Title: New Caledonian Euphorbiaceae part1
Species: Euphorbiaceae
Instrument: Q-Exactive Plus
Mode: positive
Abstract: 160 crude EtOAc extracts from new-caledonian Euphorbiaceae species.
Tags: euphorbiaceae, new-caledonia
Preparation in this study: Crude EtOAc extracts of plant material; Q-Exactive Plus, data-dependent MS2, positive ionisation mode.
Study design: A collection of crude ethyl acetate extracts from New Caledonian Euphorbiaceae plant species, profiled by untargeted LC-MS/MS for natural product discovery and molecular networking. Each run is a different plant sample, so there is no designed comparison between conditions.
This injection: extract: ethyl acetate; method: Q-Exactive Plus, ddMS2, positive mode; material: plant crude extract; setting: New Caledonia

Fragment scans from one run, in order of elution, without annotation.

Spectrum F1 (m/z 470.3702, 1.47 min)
96.0811 (22), 114.0915 (100), 209.1648 (47), 227.1753 (86), 244.2018 (46), 322.2485 (35), 340.2586 (43), 357.2859 (56), 453.3426 (22), 470.3697 (50)

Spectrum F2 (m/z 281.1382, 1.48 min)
81.0703 (41), 109.0650 (100), 121.0650 (64), 121.1012 (75), 131.0856 (61), 147.0804 (60), 189.1273 (68), 217.1223 (56), 235.1328 (46), 281.1383 (74)

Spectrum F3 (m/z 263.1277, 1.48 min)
109.0650 (34), 131.0856 (59), 147.0804 (42), 159.0804 (76), 161.0960 (79), 187.1117 (100), 189.1273 (56), 199.1116 (51), 217.1219 (30), 263.1275 (59)

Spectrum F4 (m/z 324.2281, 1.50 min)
98.0605 (11), 110.0603 (9), 114.0915 (56), 131.1180 (17), 152.1069 (100), 166.1226 (12), 176.1068 (42), 193.1335 (11), 194.1176 (92), 195.1212 (7)

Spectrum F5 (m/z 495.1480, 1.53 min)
185.0420 (5), 205.0472 (3), 206.0504 (1), 333.0941 (67), 334.0972 (8), 495.1470 (100)

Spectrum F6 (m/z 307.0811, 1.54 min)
147.0439 (54), 161.0594 (100), 173.0594 (27), 189.0545 (83), 191.0336 (28), 199.0750 (18), 201.0544 (63), 215.0702 (21), 229.0492 (20), 243.0650 (20)

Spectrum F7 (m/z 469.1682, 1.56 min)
64.0190 (31), 113.0210 (19), 185.0421 (28), 203.0521 (14), 232.0705 (100), 233.0744 (15), 259.0786 (21), 275.0885 (15), 438.1488 (13), 469.1614 (29)

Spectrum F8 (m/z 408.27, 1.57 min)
407.2628 (100), 408.2657 (57)

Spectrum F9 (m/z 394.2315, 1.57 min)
64.0174 (4), 266.1836 (30), 267.1863 (2), 377.2062 (1), 394.2312 (100)

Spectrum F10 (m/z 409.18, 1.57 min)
134.8658 (1), 147.9242 (1), 203.0530 (1), 247.1283 (1), 335.9704 (1), 409.1832 (100)

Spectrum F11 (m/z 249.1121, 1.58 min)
129.0698 (20), 131.0855 (34), 159.0803 (75), 161.0960 (32), 171.0803 (19), 187.0751 (55), 189.0909 (29), 204.0778 (34), 231.1014 (21), 249.1118 (100)

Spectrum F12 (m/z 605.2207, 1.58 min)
185.0421 (4), 191.9546 (7), 275.0890 (2), 411.1417 (11), 427.1365 (29), 428.1446 (11), 442.1582 (19), 443.1672 (96), 444.1724 (12), 605.2196 (100)

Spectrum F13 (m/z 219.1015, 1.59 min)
129.0698 (14), 131.0856 (33), 141.0698 (16), 157.0647 (21), 159.0803 (30), 169.0647 (15), 174.0674 (46), 189.0909 (100), 201.0908 (48), 219.1013 (44)

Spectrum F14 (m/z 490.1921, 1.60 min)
69.0341 (18), 85.0288 (100), 97.0287 (41), 127.0391 (34), 145.0500 (18), 173.0959 (11), 177.0912 (18), 201.0911 (27), 219.1013 (22), 293.1024 (51)

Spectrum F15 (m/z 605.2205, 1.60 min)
65.0417 (27), 185.0412 (15), 249.1109 (5), 427.1381 (32), 428.1386 (21), 442.1591 (17), 443.1677 (100), 444.1696 (53), 470.3138 (4), 605.2197 (81)

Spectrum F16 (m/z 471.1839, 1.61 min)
113.0214 (15), 185.0424 (20), 199.0758 (6), 201.0380 (7), 234.0858 (100), 235.0920 (15), 259.0782 (26), 275.0915 (14), 277.1051 (6), 441.1712 (26)

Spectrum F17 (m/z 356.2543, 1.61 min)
85.0652 (10), 96.0811 (7), 113.0598 (8), 114.0915 (100), 115.0948 (4), 131.1178 (11), 190.1225 (4), 208.1330 (19), 227.1750 (12), 244.2019 (5)

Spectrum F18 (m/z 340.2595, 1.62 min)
69.0704 (7), 96.0811 (43), 113.1075 (17), 114.0915 (54), 209.1647 (100), 226.1908 (14), 227.1751 (41), 322.2486 (80), 323.2529 (11), 340.2591 (49)

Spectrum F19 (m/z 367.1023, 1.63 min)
55.0185 (29), 69.0342 (32), 95.0493 (27), 99.0443 (27), 123.0441 (60), 155.0706 (42), 161.0598 (18), 167.0700 (42), 183.0660 (28), 223.0599 (100)

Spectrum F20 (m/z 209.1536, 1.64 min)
83.0496 (17), 97.1015 (25), 107.0857 (26), 121.1012 (18), 125.0961 (100), 149.0960 (47), 151.1116 (35), 153.0908 (23), 191.1427 (25), 209.1534 (39)

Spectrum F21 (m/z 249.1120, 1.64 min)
129.0699 (19), 131.0855 (34), 159.0804 (77), 161.0960 (27), 171.0801 (18), 187.0752 (56), 189.0907 (30), 204.0780 (34), 231.1016 (22), 249.1119 (100)

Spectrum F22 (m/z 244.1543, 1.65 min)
85.0652 (70), 86.0686 (3), 96.0812 (1), 113.0599 (44), 114.0639 (3), 114.0915 (100), 115.0950 (4), 131.1181 (1), 132.1019 (17), 227.1753 (2)

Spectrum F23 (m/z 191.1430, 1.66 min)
95.0860 (17), 107.0859 (34), 121.1014 (29), 131.0857 (13), 133.1013 (14), 135.0805 (14), 147.1169 (15), 149.0962 (74), 173.1326 (28), 191.1431 (100)

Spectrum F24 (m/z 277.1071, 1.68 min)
69.0342 (59), 95.0495 (58), 97.0652 (100), 125.0600 (61), 137.0599 (73), 153.0547 (61), 157.1014 (89), 185.0962 (80), 203.1070 (56), 231.1019 (58)

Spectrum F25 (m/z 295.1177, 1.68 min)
95.0496 (53), 137.0598 (66), 157.1012 (60), 159.1169 (44), 165.0912 (53), 175.1118 (81), 185.0960 (58), 187.1120 (46), 203.1066 (100), 231.1018 (93)

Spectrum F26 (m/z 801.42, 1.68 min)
411.1981 (95), 412.2016 (100), 413.2038 (27), 414.2067 (1)

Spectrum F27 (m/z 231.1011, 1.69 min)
142.0774 (34), 147.0801 (83), 157.1008 (68), 161.0957 (26), 171.0799 (25), 175.1115 (26), 185.0957 (100), 203.1063 (31), 213.0904 (30), 231.1010 (59)

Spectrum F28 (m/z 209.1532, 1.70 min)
107.0858 (37), 121.1012 (27), 125.0961 (100), 149.0960 (70), 149.1324 (22), 151.1116 (48), 153.0907 (23), 163.1479 (21), 191.1429 (33), 209.1533 (47)

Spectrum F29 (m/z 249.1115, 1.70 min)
97.0651 (35), 135.1168 (100), 157.1012 (60), 161.0959 (39), 175.1116 (57), 185.0960 (73), 189.0908 (32), 203.1066 (82), 231.1015 (54), 249.1118 (73)

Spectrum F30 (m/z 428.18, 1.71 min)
158.9959 (100), 211.9782 (77), 231.1393 (73), 232.0156 (74), 241.9389 (73), 268.2116 (80), 406.2467 (81)
